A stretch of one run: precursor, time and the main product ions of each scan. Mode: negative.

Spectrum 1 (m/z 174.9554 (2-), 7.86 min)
118.9651 20
146.9602 100
174.9554 11

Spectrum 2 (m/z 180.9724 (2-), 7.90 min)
68.9945 10
86.9852 13
92.9926 11
112.9845 100
136.9826 33
180.9722 7

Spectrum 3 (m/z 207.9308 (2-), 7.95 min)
56.0662 5
87.9241 85
103.9190 100
104.9267 13
105.9348 10
117.6571 6
118.9421 8
123.9449 12
126.7091 6
137.0346 7
137.7947 5
158.0916 6
162.3204 5
179.9359 26
209.6005 5
221.0086 6

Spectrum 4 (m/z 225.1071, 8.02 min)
107.0365 2
137.0346 59
152.0454 6
182.1008 15
207.0964 2
225.1069 100

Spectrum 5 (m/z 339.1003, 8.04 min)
68.9945 49
112.9845 100

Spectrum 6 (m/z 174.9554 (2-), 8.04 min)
118.9652 21
146.9603 100
174.9554 11

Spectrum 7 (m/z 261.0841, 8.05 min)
137.0345 15
182.1007 5
225.1068 100

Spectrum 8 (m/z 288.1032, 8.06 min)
61.9872 100

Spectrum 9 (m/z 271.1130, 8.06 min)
67.8701 17
104.2289 16
137.0345 30
148.1395 15
199.4651 14
225.1064 100
241.6186 16

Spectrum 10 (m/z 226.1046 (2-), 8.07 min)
108.0398 4
137.0347 76
138.0385 100
152.0455 7
153.0488 11
153.0613 3
182.1014 5
183.1044 42
208.0999 5

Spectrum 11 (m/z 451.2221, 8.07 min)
56.9514 7
108.1024 9
116.9383 8
137.0348 19
182.1020 9
225.1073 100
258.9838 9
267.3323 9
315.0502 8
335.6931 8

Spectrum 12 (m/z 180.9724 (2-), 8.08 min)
68.9945 9
86.9853 8
92.9924 14
112.9845 100
136.9828 38
180.9723 6

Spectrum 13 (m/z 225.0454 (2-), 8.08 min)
107.0364 4
137.0346 100
152.0455 10
182.1008 29
207.0969 4

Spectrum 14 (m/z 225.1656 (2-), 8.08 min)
107.0365 4
137.0346 100
152.0452 11
182.1009 29
207.0966 5

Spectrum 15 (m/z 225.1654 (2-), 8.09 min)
107.0366 6
137.0346 100
152.0455 10
182.1007 22

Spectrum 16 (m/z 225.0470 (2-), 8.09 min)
107.0366 4
137.0346 100
152.0453 10
182.1007 28
207.0958 3

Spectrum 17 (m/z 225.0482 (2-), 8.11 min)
107.0367 4
137.0346 100
152.0455 11
182.1007 28
207.0961 3

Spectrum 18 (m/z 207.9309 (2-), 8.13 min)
52.2975 5
65.8618 5
87.9242 81
90.9473 7
103.9190 100
104.9270 13
123.9449 8
179.9350 20
197.8807 6
198.6860 5
200.2479 6

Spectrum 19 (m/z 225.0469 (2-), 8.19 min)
106.0285 3
107.0367 4
122.0237 6
137.0347 100
150.0187 4
152.0454 50
178.0258 4
182.1008 40
207.0966 7

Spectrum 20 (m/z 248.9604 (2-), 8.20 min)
68.9947 9
112.9844 100
152.9776 5
154.9726 37

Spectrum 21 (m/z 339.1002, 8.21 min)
68.9946 36
112.9845 100
258.0601 3

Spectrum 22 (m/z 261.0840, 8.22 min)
137.0341 8
152.0454 6
182.1015 5
225.0827 5
225.1069 100

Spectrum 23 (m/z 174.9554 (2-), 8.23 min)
118.9652 20
146.9602 100
174.9554 12

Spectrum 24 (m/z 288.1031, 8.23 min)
60.5581 5
61.9872 100
107.8414 5
111.7506 5
117.6609 5
118.9079 5
119.5868 5
137.3127 5

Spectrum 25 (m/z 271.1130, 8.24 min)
56.6842 31
58.9798 31
64.2261 34
86.7025 55
98.2743 40
103.6818 45
169.8533 37
179.4378 39
196.5254 42
225.1068 100

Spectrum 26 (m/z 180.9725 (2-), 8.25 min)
68.9946 8
86.9852 9
92.9924 11
112.9845 100
136.9826 33
180.9723 8

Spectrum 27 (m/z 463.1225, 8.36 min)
122.0235 12
137.0347 55
150.0185 6
161.0343 5
164.0456 4
165.0294 3
178.0252 18
180.0411 14
192.0409 14
206.0567 12
208.0359 100
210.0511 12
222.0512 5
238.0464 23
298.0679 10
463.1217 30

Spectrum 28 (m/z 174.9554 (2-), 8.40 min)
118.9651 18
146.9602 100
174.9554 10

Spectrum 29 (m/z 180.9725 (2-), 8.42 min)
68.9945 10
86.9850 9
92.9925 14
112.9846 100
136.9824 33
180.9721 7

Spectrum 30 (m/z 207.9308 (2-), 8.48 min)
58.3810 5
67.2807 5
69.6192 5
87.7984 6
87.9242 72
101.4836 6
103.9190 100
104.2369 6
104.9269 14
105.9350 12
106.9426 7
116.1605 6
118.9427 7
123.9451 9
157.0892 6
179.9355 16

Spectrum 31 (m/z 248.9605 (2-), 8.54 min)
58.9901 4
68.9946 13
112.9845 100
152.9780 8
154.9729 66

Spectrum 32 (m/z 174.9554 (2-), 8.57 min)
118.9652 19
146.9602 100
174.9556 10

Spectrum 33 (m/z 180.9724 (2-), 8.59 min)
68.9945 8
86.9853 14
92.9927 12
112.9845 100
136.9825 35
180.9726 7

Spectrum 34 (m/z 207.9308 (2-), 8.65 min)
66.5018 5
76.2117 5
87.9242 83
103.9191 100
104.9268 13
106.9422 7
123.9453 10
137.0350 6
179.9356 15
218.9631 5

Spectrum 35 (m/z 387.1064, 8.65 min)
96.0075 3
97.0156 5
98.0236 20
137.0350 8
152.0456 9
191.0453 9
234.0518 100
387.1062 65

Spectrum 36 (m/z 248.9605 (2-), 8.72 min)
58.9903 6
60.9858 3
68.9945 16
112.9846 100
152.9770 7
154.9729 53

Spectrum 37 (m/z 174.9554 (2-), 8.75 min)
118.9651 18
146.9602 100
174.9553 11

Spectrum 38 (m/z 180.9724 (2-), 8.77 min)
65.3555 3
68.9945 9
86.9852 10
92.9925 13
112.9845 100
136.9826 39
180.9726 7

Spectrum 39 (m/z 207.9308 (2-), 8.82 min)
61.9195 6
68.0425 6
87.9241 86
90.6723 6
103.9191 100
104.9268 13
105.9346 12
113.2030 6
118.9421 7
123.9448 10
136.4074 6
137.0351 7
166.0619 8
172.9439 6
179.9354 23

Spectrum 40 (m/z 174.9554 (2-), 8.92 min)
118.9652 20
146.9603 100
174.9556 11

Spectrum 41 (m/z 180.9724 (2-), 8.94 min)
68.9947 9
86.9851 12
92.9926 14
112.9845 100
136.9826 33
180.9727 9

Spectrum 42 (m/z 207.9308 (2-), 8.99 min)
67.8536 6
71.9997 6
75.1860 7
78.4061 7
87.9241 96
89.1214 8
103.9191 100
104.9266 18
105.9346 11
118.9427 8
123.9453 12
137.7442 7
179.9355 20

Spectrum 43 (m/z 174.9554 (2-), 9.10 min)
118.9651 20
146.9602 100
174.9555 10

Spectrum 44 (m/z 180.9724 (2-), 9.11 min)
68.9945 8
86.9853 11
92.9926 11
112.9845 100
136.9826 30
180.9725 10

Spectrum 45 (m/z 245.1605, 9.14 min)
107.0363 3
137.0346 43
138.0407 3
153.0518 4
202.1540 3
245.1604 100

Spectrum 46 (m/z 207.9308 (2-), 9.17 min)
63.7025 6
81.9796 5
83.8699 7
87.9242 75
88.9318 7
103.9191 100
104.9268 16
105.9344 12
118.9426 10
154.9278 7
179.9359 27
188.5284 6

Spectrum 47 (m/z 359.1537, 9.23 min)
68.9945 44
112.9844 100

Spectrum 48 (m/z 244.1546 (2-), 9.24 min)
107.0369 1
122.0235 2
137.0347 29
138.0410 3
150.0186 1
153.0517 11
154.0695 2
178.0250 1
200.1411 2
201.1481 4
244.1541 100

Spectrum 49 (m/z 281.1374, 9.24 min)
137.0346 10
153.0513 6
245.1605 100

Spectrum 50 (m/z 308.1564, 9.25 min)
61.9872 100
244.1527 7

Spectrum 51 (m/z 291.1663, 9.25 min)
57.6059 14
65.8515 12
71.2836 12
85.8206 11
87.3699 12
97.9889 13
117.6583 16
141.3633 12
143.2792 12
147.1303 12
245.1603 100

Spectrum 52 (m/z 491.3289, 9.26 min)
61.0198 4
97.0955 4
137.0346 13
153.0519 5
245.1606 100

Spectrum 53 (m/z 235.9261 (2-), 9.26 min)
87.9241 52
88.6028 3
88.9318 11
90.9471 5
101.2304 3
102.9477 27
103.9190 100
104.9271 6
105.9345 5
106.9425 5
123.9451 4
125.5411 4
145.9292 6
146.9378 37
164.9303 11
190.9274 10
243.3661 3

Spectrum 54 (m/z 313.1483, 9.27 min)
137.0349 11
153.0519 6
245.1605 100
313.1491 6

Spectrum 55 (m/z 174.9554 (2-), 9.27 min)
118.9651 18
146.9602 100
174.9554 12

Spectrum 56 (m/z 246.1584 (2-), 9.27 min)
122.0235 8
123.0272 6
137.0347 90
138.0386 100
139.0448 10
151.0222 5
153.0518 35
154.0558 43
154.0688 6
155.0738 10
202.1511 12
203.1577 24

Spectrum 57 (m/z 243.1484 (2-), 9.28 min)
107.0361 1
122.0239 2
137.0346 26
138.0412 3
150.0184 1
152.0449 1
153.0517 11
154.0694 2
178.0249 1
199.1352 1
200.1420 4
243.1479 100

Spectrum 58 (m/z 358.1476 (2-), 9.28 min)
64.3890 4
68.9945 46
110.4307 3
112.9844 100
133.6367 3
140.2197 3
181.5645 4
254.6105 4

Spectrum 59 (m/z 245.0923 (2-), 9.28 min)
107.0363 4
122.0239 9
137.0346 100
138.0411 9
150.0186 4
153.0518 46
154.0699 7
155.0753 3
178.0252 5
201.1480 7
202.1542 16
227.1489 4

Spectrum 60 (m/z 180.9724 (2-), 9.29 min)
68.9944 7
86.9851 9
92.9929 12
112.9845 100
136.9825 38
180.9721 10

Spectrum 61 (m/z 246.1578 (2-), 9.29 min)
108.0400 5
122.0234 4
123.0276 4
137.0346 94
138.0385 100
139.0447 13
151.0216 6
153.0517 34
154.0558 46
155.0728 9
179.0291 5
202.1520 12
203.1574 29
228.1513 6

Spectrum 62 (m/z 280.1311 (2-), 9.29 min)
70.9471 4
74.7156 3
84.4094 3
104.2211 4
137.0349 10
244.1542 100

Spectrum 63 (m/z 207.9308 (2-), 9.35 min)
51.6121 6
87.9241 83
103.9192 100
104.9268 16
105.9347 15
118.9426 11
125.8516 7
142.7938 7
179.9350 22

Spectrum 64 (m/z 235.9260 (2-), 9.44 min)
56.1086 3
87.9241 51
88.9318 8
90.9473 6
101.9398 5
102.9477 31
103.9191 100
104.9272 5
105.9345 4
106.9425 11
123.9453 4
145.9297 3
146.9377 39
164.9298 10
187.4178 3
190.9276 13
227.1337 3
248.4726 3

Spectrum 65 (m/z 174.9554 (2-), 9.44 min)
118.9651 20
146.9602 100
174.9555 11

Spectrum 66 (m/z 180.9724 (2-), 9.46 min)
68.9946 12
86.9851 13
92.9926 11
112.9846 100
136.9827 38
180.9724 8

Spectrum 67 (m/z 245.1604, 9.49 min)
52.0296 1
53.9037 1
122.0242 2
137.0346 25
138.0404 3
153.0518 12
154.0694 2
160.8560 1
202.1541 5
245.1605 100

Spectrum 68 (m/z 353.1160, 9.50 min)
68.9945 48
112.9844 100

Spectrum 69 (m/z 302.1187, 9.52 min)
61.9872 100
238.1151 7

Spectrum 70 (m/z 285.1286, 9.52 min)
152.0449 15
212.9773 11
239.1230 100
268.2499 11

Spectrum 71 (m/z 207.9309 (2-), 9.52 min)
52.9643 6
53.3790 7
75.2607 7
80.7371 6
87.9242 80
101.0948 7
103.9191 100
104.9270 13
105.9342 10
123.9452 8
163.8189 7
169.0925 7
179.9352 20

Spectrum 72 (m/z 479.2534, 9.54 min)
137.0347 11
152.0454 9
196.1159 7
239.1228 100
239.1508 5

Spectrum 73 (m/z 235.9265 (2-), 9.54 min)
87.9242 56
88.9319 13
90.9474 7
102.9475 31
103.9191 100
104.9271 7
105.9346 5
106.9423 9
122.0240 5
123.9451 6
137.0347 65
145.9296 5
146.9378 37
151.0509 5
152.0455 35
164.9303 10
190.9276 13
193.0970 18

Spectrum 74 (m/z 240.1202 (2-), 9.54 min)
71.0683 5
108.0401 4
122.0236 6
123.0272 9
137.0346 92
138.0384 100
150.0187 4
151.0223 5
151.0496 4
152.0448 47
153.0495 55
165.0620 3
179.0293 3
193.1250 4
196.1161 7
197.1199 56
222.1154 8

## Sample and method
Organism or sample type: Homo sapiens
MS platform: Thermo Q Exactive HF hybrid Orbitrap
Clinical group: no peanut allergy
Time: mid-childhood
Method: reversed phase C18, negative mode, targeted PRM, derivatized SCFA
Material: stool
This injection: treatment: control_mid-childhood; chromatography: Reversed phase; Acquity BEH C18 (150 x 2mm, 1.7um)
Project: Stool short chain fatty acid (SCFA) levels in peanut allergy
